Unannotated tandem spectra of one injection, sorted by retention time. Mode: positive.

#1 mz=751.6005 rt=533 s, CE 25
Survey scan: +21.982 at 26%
# mass/charge | height
86.097 | 437
125.000 | 201
184.073 | 10000
386.278 | 161
387.280 | 182
388.284 | 101
751.599 | 295

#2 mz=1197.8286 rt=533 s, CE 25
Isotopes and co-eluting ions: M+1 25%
# mass/charge | height
219.174 | 5918
564.231 | 9282
565.234 | 10000
620.292 | 4312
621.298 | 5293
677.360 | 6343
731.298 | 4824
732.416 | 4248
733.422 | 6982
734.424 | 4050

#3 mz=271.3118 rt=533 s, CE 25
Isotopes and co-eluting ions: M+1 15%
# mass/charge | height
82.066 | 177
271.313 | 10000

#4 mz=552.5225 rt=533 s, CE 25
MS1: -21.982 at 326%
# mass/charge | height
97.483 | 205
138.134 | 93
552.524 | 10000

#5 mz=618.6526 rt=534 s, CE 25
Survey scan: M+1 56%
# mass/charge | height
88.113 | 10000
186.821 | 258
198.183 | 275
419.005 | 265
499.398 | 290
551.684 | 256

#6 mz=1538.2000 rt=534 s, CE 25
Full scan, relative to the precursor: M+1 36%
# mass/charge | height
86.097 | 725
97.481 | 364
146.982 | 614
184.074 | 10000
185.077 | 682
753.612 | 386
754.615 | 324
775.599 | 312
784.589 | 327
785.588 | 407

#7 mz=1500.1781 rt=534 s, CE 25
# mass/charge | height
86.097 | 432
125.000 | 172
184.074 | 10000
185.077 | 586
198.089 | 146
746.569 | 319
747.570 | 403
753.613 | 458
754.617 | 361
1500.181 | 345

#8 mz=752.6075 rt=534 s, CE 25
# mass/charge | height
86.097 | 419
125.000 | 197
184.074 | 10000
752.608 | 256

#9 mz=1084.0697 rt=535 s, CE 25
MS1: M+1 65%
# mass/charge | height
552.524 | 257
553.530 | 10000
554.533 | 341

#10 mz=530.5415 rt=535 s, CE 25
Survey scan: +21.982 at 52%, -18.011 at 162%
# mass/charge | height
242.247 | 204
258.306 | 914
269.297 | 145
270.276 | 234
270.306 | 10000
288.317 | 1433
494.520 | 306
512.530 | 821

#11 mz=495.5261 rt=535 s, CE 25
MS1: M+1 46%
# mass/charge | height
242.248 | 153
270.306 | 122
271.312 | 10000
495.526 | 627

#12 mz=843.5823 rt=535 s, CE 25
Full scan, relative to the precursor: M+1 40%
# mass/charge | height
86.097 | 2362
146.982 | 7378
184.074 | 315
474.296 | 258
570.547 | 2240
592.530 | 6289
716.393 | 152
716.522 | 5405
775.595 | 10000
775.722 | 147

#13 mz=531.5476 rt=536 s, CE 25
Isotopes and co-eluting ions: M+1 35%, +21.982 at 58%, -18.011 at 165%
# mass/charge | height
121.102 | 162
242.248 | 134
259.312 | 1234
271.282 | 159
271.312 | 10000
289.323 | 1327
342.021 | 123
483.524 | 184
495.528 | 294
513.537 | 842

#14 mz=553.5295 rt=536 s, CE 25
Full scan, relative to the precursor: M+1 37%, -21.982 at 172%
# mass/charge | height
138.386 | 114
553.530 | 10000

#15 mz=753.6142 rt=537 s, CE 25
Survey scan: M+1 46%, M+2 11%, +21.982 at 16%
# mass/charge | height
86.097 | 314
125.000 | 184
184.073 | 10000
753.613 | 345

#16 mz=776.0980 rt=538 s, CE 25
# mass/charge | height
86.097 | 2976
95.086 | 246
146.982 | 10000
147.985 | 327
570.548 | 1142
571.551 | 1289
592.529 | 2825
593.533 | 3430
716.522 | 1351
717.525 | 2368

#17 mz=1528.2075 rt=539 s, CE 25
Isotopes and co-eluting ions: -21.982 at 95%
# mass/charge | height
86.097 | 2437
86.178 | 569
146.982 | 5757
184.073 | 1902
198.089 | 626
570.548 | 1687
592.530 | 4771
716.522 | 4541
775.596 | 10000
1528.198 | 616

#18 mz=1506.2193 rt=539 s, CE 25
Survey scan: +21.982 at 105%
# mass/charge | height
86.097 | 495
104.107 | 147
125.000 | 158
184.073 | 10000
185.077 | 116
198.089 | 197
753.613 | 1466
1506.221 | 277

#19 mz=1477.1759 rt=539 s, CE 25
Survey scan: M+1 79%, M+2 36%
# mass/charge | height
86.097 | 2352
146.982 | 6982
184.074 | 1672
474.301 | 279
570.549 | 1854
592.529 | 5991
716.522 | 5527
774.587 | 289
775.596 | 10000
1165.585 | 280

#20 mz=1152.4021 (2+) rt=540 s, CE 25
# mass/charge | height
86.097 | 2642
146.982 | 6548
570.547 | 1733
571.548 | 784
592.530 | 5386
593.533 | 2018
716.522 | 4319
717.523 | 2169
775.596 | 10000
776.598 | 4211

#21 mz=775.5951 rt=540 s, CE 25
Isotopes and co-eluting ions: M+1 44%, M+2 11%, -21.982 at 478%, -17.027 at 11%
# mass/charge | height
86.097 | 3145
95.086 | 238
146.982 | 10000
184.073 | 313
272.297 | 204
474.299 | 370
570.547 | 2524
592.530 | 6211
716.522 | 4080
775.595 | 4346

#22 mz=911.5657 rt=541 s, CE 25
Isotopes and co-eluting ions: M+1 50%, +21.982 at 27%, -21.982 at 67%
# mass/charge | height
86.097 | 1145
146.982 | 2805
283.019 | 10000
570.544 | 632
592.529 | 2264
629.552 | 662
651.533 | 2067
716.525 | 1775
775.595 | 3281
911.562 | 1449

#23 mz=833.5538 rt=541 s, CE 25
# mass/charge | height
86.097 | 3943
146.982 | 10000
184.074 | 1115
570.549 | 1245
592.530 | 4243
628.539 | 1082
650.520 | 5913
716.523 | 3086
774.512 | 3333
775.595 | 6509

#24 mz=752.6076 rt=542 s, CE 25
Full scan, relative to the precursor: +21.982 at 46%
# mass/charge | height
86.097 | 363
125.000 | 180
184.074 | 10000
752.608 | 308

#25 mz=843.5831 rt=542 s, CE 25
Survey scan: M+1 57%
# mass/charge | height
86.097 | 2133
146.982 | 6157
184.074 | 199
460.970 | 100
474.298 | 219
570.547 | 1826
592.530 | 5249
716.391 | 128
716.522 | 4641
775.596 | 10000

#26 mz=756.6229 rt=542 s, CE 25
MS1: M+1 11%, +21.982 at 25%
# mass/charge | height
86.097 | 541
125.000 | 204
146.982 | 169
184.074 | 10000
185.077 | 3069
186.078 | 2693
187.081 | 250
697.457 | 145

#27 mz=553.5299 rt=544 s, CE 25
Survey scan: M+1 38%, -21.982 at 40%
# mass/charge | height
97.482 | 342
553.530 | 10000

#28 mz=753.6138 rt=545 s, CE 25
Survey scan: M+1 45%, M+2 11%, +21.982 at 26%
# mass/charge | height
86.097 | 398
125.000 | 161
184.074 | 10000
753.613 | 371

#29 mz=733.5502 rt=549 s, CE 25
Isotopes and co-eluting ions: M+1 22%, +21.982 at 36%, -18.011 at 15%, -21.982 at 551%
# mass/charge | height
86.097 | 345
120.967 | 2854
125.000 | 243
164.008 | 6206
184.074 | 10000
185.077 | 1377
570.548 | 2100
592.529 | 3179
690.507 | 1455
733.551 | 2323

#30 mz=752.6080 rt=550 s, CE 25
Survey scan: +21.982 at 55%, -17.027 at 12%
# mass/charge | height
86.097 | 377
125.000 | 198
184.074 | 10000
752.616 | 309

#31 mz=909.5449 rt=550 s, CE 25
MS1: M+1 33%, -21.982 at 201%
# mass/charge | height
101.060 | 345
265.008 | 142
268.979 | 285
286.990 | 10000
305.000 | 447
463.221 | 260
465.237 | 134
625.276 | 244
632.573 | 157
909.544 | 5811

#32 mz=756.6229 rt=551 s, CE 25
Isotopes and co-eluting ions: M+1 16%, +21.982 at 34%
# mass/charge | height
86.097 | 1248
146.982 | 1638
162.956 | 384
184.074 | 10000
185.077 | 3325
186.078 | 2440
187.081 | 356
551.502 | 281
573.482 | 535
697.473 | 759

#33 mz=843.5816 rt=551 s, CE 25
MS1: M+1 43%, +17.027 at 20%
# mass/charge | height
86.097 | 2869
146.982 | 6953
184.074 | 852
570.547 | 2013
592.528 | 4595
660.541 | 807
716.523 | 5293
775.459 | 456
775.595 | 10000
784.525 | 1208

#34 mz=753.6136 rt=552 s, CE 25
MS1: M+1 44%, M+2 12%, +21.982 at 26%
# mass/charge | height
86.097 | 374
125.000 | 141
184.073 | 10000
753.613 | 376

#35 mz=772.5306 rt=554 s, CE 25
# mass/charge | height
86.097 | 432
120.966 | 377
125.000 | 167
164.008 | 577
184.074 | 10000
279.268 | 101
631.505 | 281
729.482 | 501
772.539 | 316

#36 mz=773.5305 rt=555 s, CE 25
# mass/charge | height
86.097 | 414
120.966 | 600
125.000 | 195
145.998 | 116
164.009 | 820
184.074 | 10000
185.077 | 1326
632.510 | 455
730.486 | 865
773.537 | 526

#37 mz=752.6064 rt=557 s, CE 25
# mass/charge | height
81.071 | 247
86.097 | 453
93.071 | 222
164.009 | 391
184.074 | 10000
362.278 | 241
387.289 | 364
388.293 | 897
389.297 | 639
611.506 | 235

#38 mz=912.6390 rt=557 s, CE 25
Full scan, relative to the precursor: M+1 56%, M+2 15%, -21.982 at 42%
# mass/charge | height
146.982 | 113
184.073 | 499
228.163 | 82
283.021 | 50
336.341 | 55
750.585 | 110
880.661 | 71
912.639 | 10000

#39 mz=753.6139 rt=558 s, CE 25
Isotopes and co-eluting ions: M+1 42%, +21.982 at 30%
# mass/charge | height
86.097 | 464
125.000 | 184
184.073 | 10000
570.523 | 318
694.515 | 292
753.609 | 412

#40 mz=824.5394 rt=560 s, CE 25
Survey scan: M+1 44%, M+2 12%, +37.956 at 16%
# mass/charge | height
84.062 | 565
86.097 | 2581
146.982 | 7964
184.074 | 1259
441.238 | 286
478.328 | 207
551.503 | 2152
573.486 | 5073
697.478 | 4541
756.552 | 10000

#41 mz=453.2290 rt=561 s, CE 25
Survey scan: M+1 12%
# mass/charge | height
90.944 | 419
97.481 | 776
102.128 | 10000
181.240 | 442
384.559 | 446
420.551 | 453

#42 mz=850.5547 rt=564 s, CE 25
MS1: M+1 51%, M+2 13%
# mass/charge | height
86.097 | 2401
86.952 | 554
146.982 | 7300
265.253 | 149
457.813 | 157
566.221 | 245
577.520 | 2152
599.502 | 5820
723.494 | 5269
782.568 | 10000

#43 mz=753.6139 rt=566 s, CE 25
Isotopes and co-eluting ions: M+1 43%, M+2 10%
# mass/charge | height
85.102 | 115
86.097 | 432
125.000 | 182
184.074 | 10000
612.543 | 246
753.613 | 352

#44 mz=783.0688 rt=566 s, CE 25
# mass/charge | height
86.097 | 2864
95.086 | 381
146.982 | 10000
184.074 | 285
577.520 | 1544
578.523 | 803
599.501 | 3623
600.505 | 1984
723.494 | 1899
724.497 | 1443

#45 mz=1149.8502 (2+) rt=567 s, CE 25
# mass/charge | height
86.097 | 4272
146.982 | 10000
599.502 | 5210
600.502 | 1917
697.477 | 2257
723.495 | 4531
756.551 | 5132
757.556 | 2463
782.568 | 8716
783.571 | 3508

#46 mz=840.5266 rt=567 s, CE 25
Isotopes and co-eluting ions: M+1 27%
# mass/charge | height
86.097 | 2993
86.951 | 589
146.982 | 5674
184.073 | 1641
577.519 | 1087
599.502 | 5010
655.561 | 1774
661.588 | 461
723.493 | 3831
782.568 | 10000

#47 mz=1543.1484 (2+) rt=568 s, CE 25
# mass/charge | height
86.097 | 2971
146.982 | 5347
577.520 | 1073
599.502 | 4033
600.505 | 2786
723.494 | 4153
724.497 | 3230
782.567 | 10000
783.570 | 9033
1543.151 | 2681

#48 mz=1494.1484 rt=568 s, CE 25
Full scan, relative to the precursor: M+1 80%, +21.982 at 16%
# mass/charge | height
86.097 | 465
104.108 | 114
125.000 | 163
184.074 | 10000
198.089 | 181
734.570 | 838
760.586 | 743
1494.147 | 312

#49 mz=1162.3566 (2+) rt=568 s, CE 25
# mass/charge | height
86.097 | 3032
146.982 | 6958
577.520 | 1588
578.521 | 608
599.501 | 5459
600.506 | 1919
723.494 | 4846
724.497 | 2192
782.567 | 10000
783.571 | 5020

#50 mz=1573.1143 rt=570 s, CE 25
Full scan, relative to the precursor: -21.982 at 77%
# mass/charge | height
86.097 | 2223
146.982 | 3987
184.074 | 10000
185.077 | 1167
577.520 | 973
599.501 | 2810
723.493 | 2275
782.568 | 5044
783.570 | 1388
787.605 | 806

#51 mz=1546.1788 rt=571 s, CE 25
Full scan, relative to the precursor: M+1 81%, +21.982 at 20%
# mass/charge | height
86.097 | 529
104.107 | 133
125.000 | 190
184.074 | 10000
198.089 | 230
760.585 | 828
786.601 | 775
1546.180 | 245

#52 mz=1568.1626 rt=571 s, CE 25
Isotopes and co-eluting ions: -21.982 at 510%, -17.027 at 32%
# mass/charge | height
86.097 | 4631
146.982 | 10000
577.520 | 1401
599.502 | 4565
603.535 | 1180
625.517 | 4871
723.494 | 3940
749.510 | 3442
782.567 | 8232
808.583 | 7671

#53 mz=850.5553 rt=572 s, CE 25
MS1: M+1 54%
# mass/charge | height
86.097 | 2483
86.952 | 627
146.982 | 7881
184.073 | 202
467.254 | 235
566.214 | 261
577.520 | 1848
599.502 | 6143
723.494 | 5137
782.567 | 10000

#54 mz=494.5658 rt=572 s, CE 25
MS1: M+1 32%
# mass/charge | height
123.644 | 101
494.566 | 10000

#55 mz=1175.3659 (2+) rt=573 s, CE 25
# mass/charge | height
86.097 | 4460
146.982 | 10000
599.501 | 4561
625.517 | 2766
723.494 | 4277
749.509 | 2588
782.567 | 9102
783.571 | 5039
808.583 | 4387
809.586 | 2468

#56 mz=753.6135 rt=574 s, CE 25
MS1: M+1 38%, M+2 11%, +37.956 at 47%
# mass/charge | height
86.097 | 394
125.000 | 186
184.074 | 10000
753.614 | 392

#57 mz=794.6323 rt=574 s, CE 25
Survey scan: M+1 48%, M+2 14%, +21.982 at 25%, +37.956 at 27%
# mass/charge | height
86.097 | 389
104.107 | 116
125.000 | 167
184.074 | 10000
653.547 | 248
794.626 | 381

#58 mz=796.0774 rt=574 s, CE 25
# mass/charge | height
86.097 | 832
104.108 | 144
125.000 | 206
146.982 | 1000
184.074 | 10000
185.077 | 1447
186.078 | 197
599.503 | 214
600.507 | 131
625.519 | 206

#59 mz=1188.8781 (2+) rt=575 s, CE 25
# mass/charge | height
86.097 | 4429
146.982 | 10000
599.502 | 2627
625.518 | 5234
749.510 | 4370
750.514 | 2241
782.566 | 5068
783.573 | 2283
808.583 | 8735
809.586 | 4487

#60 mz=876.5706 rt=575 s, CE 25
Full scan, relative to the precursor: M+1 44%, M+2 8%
# mass/charge | height
86.097 | 2482
95.086 | 158
146.982 | 7217
265.252 | 256
467.254 | 282
603.535 | 1830
625.517 | 6846
749.510 | 5513
808.584 | 10000
808.724 | 166

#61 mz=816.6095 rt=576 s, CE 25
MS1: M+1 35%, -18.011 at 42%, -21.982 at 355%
# mass/charge | height
83.086 | 245
85.102 | 324
86.097 | 1697
95.086 | 236
146.982 | 570
184.075 | 233
631.566 | 1755
633.543 | 10000
757.533 | 3340
816.609 | 1945

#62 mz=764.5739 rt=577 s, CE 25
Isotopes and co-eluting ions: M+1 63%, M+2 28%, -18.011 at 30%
# mass/charge | height
85.102 | 155
86.097 | 238
102.128 | 10000
184.074 | 3130
185.077 | 1329
186.078 | 1442
187.081 | 352
378.278 | 123
387.290 | 319

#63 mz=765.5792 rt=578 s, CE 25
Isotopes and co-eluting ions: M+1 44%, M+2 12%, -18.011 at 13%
# mass/charge | height
85.102 | 169
102.128 | 10000
103.125 | 198
103.132 | 1301
162.955 | 196
184.073 | 980
185.077 | 331
186.078 | 444
187.081 | 229
388.292 | 259

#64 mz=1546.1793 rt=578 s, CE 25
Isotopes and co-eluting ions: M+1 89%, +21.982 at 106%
# mass/charge | height
86.097 | 567
97.481 | 113
104.107 | 103
125.000 | 158
146.982 | 165
184.074 | 10000
198.089 | 206
760.586 | 775
786.601 | 772
1546.180 | 275

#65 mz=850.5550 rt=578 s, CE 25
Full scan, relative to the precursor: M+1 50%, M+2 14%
# mass/charge | height
86.097 | 2854
86.952 | 548
146.982 | 8169
184.074 | 1694
467.253 | 260
566.217 | 214
577.520 | 2451
599.502 | 5981
723.494 | 5107
782.568 | 10000

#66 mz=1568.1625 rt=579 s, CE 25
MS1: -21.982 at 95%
# mass/charge | height
86.097 | 4841
146.982 | 10000
577.520 | 1648
599.502 | 4380
603.536 | 1154
625.517 | 4690
723.494 | 3704
749.511 | 3516
782.567 | 6899
808.583 | 7427

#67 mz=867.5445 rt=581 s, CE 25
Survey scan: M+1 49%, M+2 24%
# mass/charge | height
86.097 | 2620
146.982 | 10000
577.515 | 1283
599.504 | 3030
604.537 | 1241
626.521 | 3552
723.495 | 3337
750.509 | 3369
782.568 | 6846
809.586 | 6396

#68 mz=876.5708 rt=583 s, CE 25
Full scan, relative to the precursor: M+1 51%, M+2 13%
# mass/charge | height
86.097 | 2771
146.982 | 7446
265.253 | 151
467.255 | 219
504.343 | 182
603.535 | 2102
625.517 | 7056
749.509 | 5610
749.646 | 211
808.583 | 10000

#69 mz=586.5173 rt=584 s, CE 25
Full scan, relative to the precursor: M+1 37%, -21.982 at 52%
# mass/charge | height
95.086 | 139
126.926 | 148
236.892 | 120
416.034 | 141
586.517 | 10000

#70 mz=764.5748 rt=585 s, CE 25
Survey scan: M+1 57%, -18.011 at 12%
# mass/charge | height
102.128 | 10000
184.074 | 589
185.077 | 188
186.078 | 145

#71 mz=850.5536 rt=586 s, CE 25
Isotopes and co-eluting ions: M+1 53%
# mass/charge | height
86.097 | 3706
146.982 | 8062
162.956 | 1609
184.074 | 10000
441.239 | 868
577.521 | 2454
599.502 | 6572
723.493 | 5234
782.569 | 9565
791.491 | 1377

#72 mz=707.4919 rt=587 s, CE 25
# mass/charge | height
184.074 | 10000
185.077 | 1777
495.267 | 3303
496.268 | 1086
551.329 | 3352
552.331 | 1484
607.391 | 2756
608.395 | 1628
663.454 | 2036
664.458 | 701

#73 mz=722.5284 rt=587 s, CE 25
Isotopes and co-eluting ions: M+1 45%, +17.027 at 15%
# mass/charge | height
184.074 | 198
185.076 | 135
439.203 | 1113
495.266 | 9136
551.329 | 10000
581.530 | 184
607.392 | 9097
611.378 | 114
663.454 | 6157
722.523 | 298

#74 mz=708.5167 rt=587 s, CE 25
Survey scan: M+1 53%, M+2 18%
# mass/charge | height
184.074 | 459
439.204 | 1228
495.266 | 8877
496.269 | 356
551.329 | 10000
552.333 | 297
607.392 | 8379
608.395 | 249
663.454 | 5518
664.460 | 216

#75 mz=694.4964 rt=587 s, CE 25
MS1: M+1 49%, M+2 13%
# mass/charge | height
184.073 | 149
439.204 | 1119
495.266 | 9556
551.329 | 10000
607.392 | 9341
661.683 | 173
663.454 | 5928
667.448 | 106

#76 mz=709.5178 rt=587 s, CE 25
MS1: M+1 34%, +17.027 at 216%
# mass/charge | height
439.206 | 575
440.206 | 833
495.266 | 3752
496.270 | 7930
551.329 | 2776
552.332 | 9722
607.391 | 1929
608.395 | 10000
663.449 | 468
664.457 | 6992

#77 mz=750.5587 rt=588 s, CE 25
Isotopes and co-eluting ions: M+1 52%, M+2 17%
# mass/charge | height
88.113 | 10000

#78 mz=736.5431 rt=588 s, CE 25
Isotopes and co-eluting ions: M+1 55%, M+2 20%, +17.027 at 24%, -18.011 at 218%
# mass/charge | height
184.073 | 10000
185.077 | 2334
186.078 | 1526
439.206 | 615
495.267 | 6216
551.329 | 6855
607.392 | 7007
643.426 | 654
663.454 | 5024
736.552 | 479

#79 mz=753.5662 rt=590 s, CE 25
# mass/charge | height
85.102 | 193
86.097 | 408
88.113 | 2335
89.116 | 706
125.000 | 167
184.074 | 10000
612.544 | 275
685.436 | 220

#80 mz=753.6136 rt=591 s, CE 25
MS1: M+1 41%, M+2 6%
# mass/charge | height
86.097 | 387
88.113 | 1733
89.116 | 493
125.000 | 159
184.074 | 10000
612.546 | 170
685.432 | 152
753.613 | 300

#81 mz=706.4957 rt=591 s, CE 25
# mass/charge | height
86.097 | 275
184.074 | 10000
439.202 | 451
495.266 | 4001
551.244 | 224
551.329 | 4241
607.294 | 177
607.392 | 4192
663.454 | 2319
669.340 | 150

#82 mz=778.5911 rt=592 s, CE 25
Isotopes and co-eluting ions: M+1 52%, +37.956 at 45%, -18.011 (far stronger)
# mass/charge | height
85.102 | 334
116.071 | 148
116.144 | 10000
184.073 | 478
186.078 | 152
637.554 | 355
678.280 | 127
692.350 | 145
720.045 | 144
778.602 | 479

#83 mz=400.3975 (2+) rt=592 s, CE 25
# mass/charge | height
85.077 | 272
123.092 | 109
207.160 | 92
278.197 | 455
294.947 | 82
400.398 | 10000
522.601 | 438
547.505 | 83
668.078 | 88
703.822 | 81

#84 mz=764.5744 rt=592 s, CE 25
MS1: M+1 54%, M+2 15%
# mass/charge | height
102.128 | 10000

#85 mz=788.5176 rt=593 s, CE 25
# mass/charge | height
86.097 | 416
125.000 | 195
167.980 | 248
184.074 | 10000
185.077 | 2502
186.078 | 964
327.227 | 146
441.237 | 266
506.263 | 248
788.508 | 2068

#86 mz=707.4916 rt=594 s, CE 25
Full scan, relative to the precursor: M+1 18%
# mass/charge | height
184.074 | 10000
185.077 | 1183
495.266 | 2966
496.272 | 431
551.329 | 2817
552.330 | 731
607.395 | 2964
608.393 | 804
663.458 | 1936
707.483 | 673

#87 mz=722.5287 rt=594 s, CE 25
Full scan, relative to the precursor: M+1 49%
# mass/charge | height
184.073 | 760
185.077 | 229
186.078 | 169
439.206 | 975
495.266 | 8652
551.329 | 10000
607.392 | 9829
663.455 | 6802
667.453 | 194
722.528 | 328

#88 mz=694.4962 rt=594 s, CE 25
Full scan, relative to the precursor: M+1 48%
# mass/charge | height
182.198 | 172
184.073 | 302
383.145 | 201
439.204 | 1357
495.266 | 8511
551.329 | 10000
607.392 | 8892
661.675 | 176
663.341 | 221
663.454 | 5786

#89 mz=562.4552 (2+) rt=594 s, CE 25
# mass/charge | height
97.482 | 1547
160.043 | 10000
176.071 | 1484
217.064 | 3603
395.405 | 2710
474.424 | 2268
482.936 | 3907
789.803 | 5475
790.802 | 1549
964.864 | 2232

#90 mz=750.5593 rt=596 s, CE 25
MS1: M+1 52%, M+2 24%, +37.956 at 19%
# mass/charge | height
88.113 | 10000
146.982 | 112
184.074 | 690
185.077 | 190

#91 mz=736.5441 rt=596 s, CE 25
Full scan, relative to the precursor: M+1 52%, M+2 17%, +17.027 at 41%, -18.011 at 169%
# mass/charge | height
76.986 | 390
184.074 | 10000
185.077 | 2869
186.078 | 796
249.862 | 476
495.266 | 1209
551.335 | 1906
607.390 | 1213
663.454 | 1019

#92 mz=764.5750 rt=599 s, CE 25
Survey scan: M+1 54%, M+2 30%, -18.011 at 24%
# mass/charge | height
102.128 | 10000
184.073 | 149
236.149 | 150
482.385 | 188
500.395 | 629

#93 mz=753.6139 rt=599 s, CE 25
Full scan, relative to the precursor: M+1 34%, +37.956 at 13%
# mass/charge | height
86.097 | 423
125.000 | 178
184.074 | 10000
389.306 | 100
390.308 | 126
753.614 | 323

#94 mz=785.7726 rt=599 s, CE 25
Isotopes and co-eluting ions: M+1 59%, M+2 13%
# mass/charge | height
86.097 | 412
123.092 | 1458
125.000 | 166
146.982 | 154
184.074 | 10000
193.145 | 219
221.140 | 1505
522.597 | 764
691.339 | 208
785.772 | 9189

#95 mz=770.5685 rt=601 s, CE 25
# mass/charge | height
81.071 | 183
86.097 | 811
95.086 | 177
125.000 | 190
146.982 | 1310
184.074 | 10000
565.519 | 296
587.502 | 627
629.550 | 1522
711.497 | 502

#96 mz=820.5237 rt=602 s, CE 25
# mass/charge | height
86.097 | 472
104.108 | 132
124.938 | 102
125.000 | 202
167.980 | 522
184.074 | 10000
185.991 | 204
777.478 | 199
820.519 | 3223

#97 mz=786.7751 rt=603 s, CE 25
# mass/charge | height
86.097 | 458
125.000 | 191
184.074 | 10000
786.770 | 284

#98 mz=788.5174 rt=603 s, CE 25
# mass/charge | height
86.097 | 440
125.001 | 174
167.980 | 404
184.074 | 10000
185.077 | 2311
185.991 | 197
186.078 | 893
439.222 | 190
441.237 | 171
788.511 | 3042

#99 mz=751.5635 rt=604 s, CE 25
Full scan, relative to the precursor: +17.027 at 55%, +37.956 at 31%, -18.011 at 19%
# mass/charge | height
88.113 | 10000
89.110 | 181
89.116 | 1053
158.801 | 147
184.073 | 493
185.078 | 197
311.009 | 123
440.665 | 119
583.460 | 112
751.558 | 132

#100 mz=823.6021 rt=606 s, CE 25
# mass/charge | height
86.097 | 1180
87.100 | 169
125.000 | 159
146.982 | 2072
184.074 | 10000
185.077 | 1345
618.556 | 447
639.530 | 182
640.536 | 1213
764.528 | 709

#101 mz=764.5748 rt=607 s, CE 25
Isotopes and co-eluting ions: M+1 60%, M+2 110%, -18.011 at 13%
# mass/charge | height
102.128 | 10000
184.074 | 285
500.397 | 193

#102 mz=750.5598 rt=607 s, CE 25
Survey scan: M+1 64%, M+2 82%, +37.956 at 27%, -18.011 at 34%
# mass/charge | height
88.113 | 10000
184.073 | 1061
185.077 | 372
186.078 | 213

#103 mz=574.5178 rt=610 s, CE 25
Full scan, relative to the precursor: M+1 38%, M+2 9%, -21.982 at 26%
# mass/charge | height
97.483 | 384
382.130 | 69
510.273 | 88
574.518 | 10000

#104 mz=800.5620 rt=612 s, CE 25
# mass/charge | height
86.097 | 392
120.966 | 122
125.000 | 183
164.008 | 222
184.074 | 10000
659.537 | 119
757.513 | 257

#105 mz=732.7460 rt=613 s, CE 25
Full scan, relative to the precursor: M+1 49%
# mass/charge | height
168.113 | 1700
184.074 | 5176
193.145 | 1343
211.156 | 809
522.597 | 1067
548.613 | 843
565.640 | 1978
591.536 | 820
714.734 | 1509
732.746 | 10000

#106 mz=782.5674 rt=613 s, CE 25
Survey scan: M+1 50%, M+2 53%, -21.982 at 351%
# mass/charge | height
86.097 | 3906
146.982 | 10000
162.956 | 420
184.074 | 1866
467.255 | 374
577.521 | 2844
599.501 | 6045
641.552 | 400
723.493 | 4558
782.565 | 5210

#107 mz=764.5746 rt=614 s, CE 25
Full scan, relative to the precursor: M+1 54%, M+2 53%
# mass/charge | height
102.128 | 10000
184.073 | 468
500.395 | 188

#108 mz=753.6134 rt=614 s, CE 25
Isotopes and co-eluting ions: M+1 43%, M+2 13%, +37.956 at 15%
# mass/charge | height
86.097 | 364
95.086 | 136
125.000 | 182
184.074 | 10000
361.273 | 351
362.278 | 349
392.292 | 125
393.295 | 120

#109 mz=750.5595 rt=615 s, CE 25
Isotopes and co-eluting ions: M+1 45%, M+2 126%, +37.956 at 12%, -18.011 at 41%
# mass/charge | height
86.097 | 109
88.113 | 10000
184.073 | 2489
185.077 | 1189
186.078 | 1055
187.081 | 176
329.262 | 109
403.364 | 102
587.533 | 108
707.496 | 122

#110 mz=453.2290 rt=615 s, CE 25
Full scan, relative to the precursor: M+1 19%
# mass/charge | height
95.086 | 412
102.128 | 10000
312.135 | 386
419.149 | 388

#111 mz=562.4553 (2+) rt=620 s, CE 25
# mass/charge | height
160.043 | 10000
217.064 | 2371
395.404 | 986
482.938 | 3020
483.440 | 1200
562.453 | 1064
789.804 | 3367
790.806 | 995
964.867 | 2421
965.866 | 1094

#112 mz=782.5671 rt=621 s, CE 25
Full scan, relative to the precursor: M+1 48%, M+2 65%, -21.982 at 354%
# mass/charge | height
86.097 | 3350
95.086 | 452
146.982 | 10000
184.073 | 1960
467.254 | 458
577.519 | 2715
599.501 | 6113
641.567 | 614
723.492 | 4299
782.565 | 5039

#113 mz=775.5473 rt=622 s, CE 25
# mass/charge | height
86.097 | 812
120.966 | 694
146.982 | 822
164.008 | 1078
184.073 | 10000
185.077 | 1672
186.078 | 431
592.530 | 550
634.525 | 633
732.502 | 1182

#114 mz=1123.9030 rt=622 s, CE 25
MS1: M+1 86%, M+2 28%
# mass/charge | height
123.092 | 869
223.155 | 917
225.171 | 1708
715.719 | 2084
789.803 | 1494
815.783 | 2340
964.864 | 863
1045.923 | 7158
1079.913 | 3369
1123.903 | 10000

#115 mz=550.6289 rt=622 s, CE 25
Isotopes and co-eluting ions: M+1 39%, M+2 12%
# mass/charge | height
97.485 | 122
550.629 | 10000

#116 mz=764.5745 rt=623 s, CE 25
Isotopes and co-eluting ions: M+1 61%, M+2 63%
# mass/charge | height
102.128 | 10000
184.073 | 935
185.077 | 181
500.396 | 199

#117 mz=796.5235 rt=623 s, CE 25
# mass/charge | height
86.097 | 567
104.107 | 122
125.000 | 193
146.982 | 412
167.980 | 214
184.073 | 10000
591.545 | 102
613.519 | 230
655.564 | 102
737.526 | 275

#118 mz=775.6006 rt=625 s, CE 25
# mass/charge | height
86.097 | 913
120.966 | 1002
146.982 | 1357
164.008 | 1442
184.073 | 10000
185.077 | 1707
186.078 | 477
592.529 | 830
634.526 | 895
732.503 | 2094

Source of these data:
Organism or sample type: Homo sapiens
Acquired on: Thermo Q Exactive Orbitrap
Run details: blank or medium control
Strain: RCC4
Extract: methanol-chloroform lipid extraction
Medium: DMEM with 10% fetal bovine serum
Genotype: control shRNA (shNC)
Method: positive ion mode
Material: renal cancer cells
Study: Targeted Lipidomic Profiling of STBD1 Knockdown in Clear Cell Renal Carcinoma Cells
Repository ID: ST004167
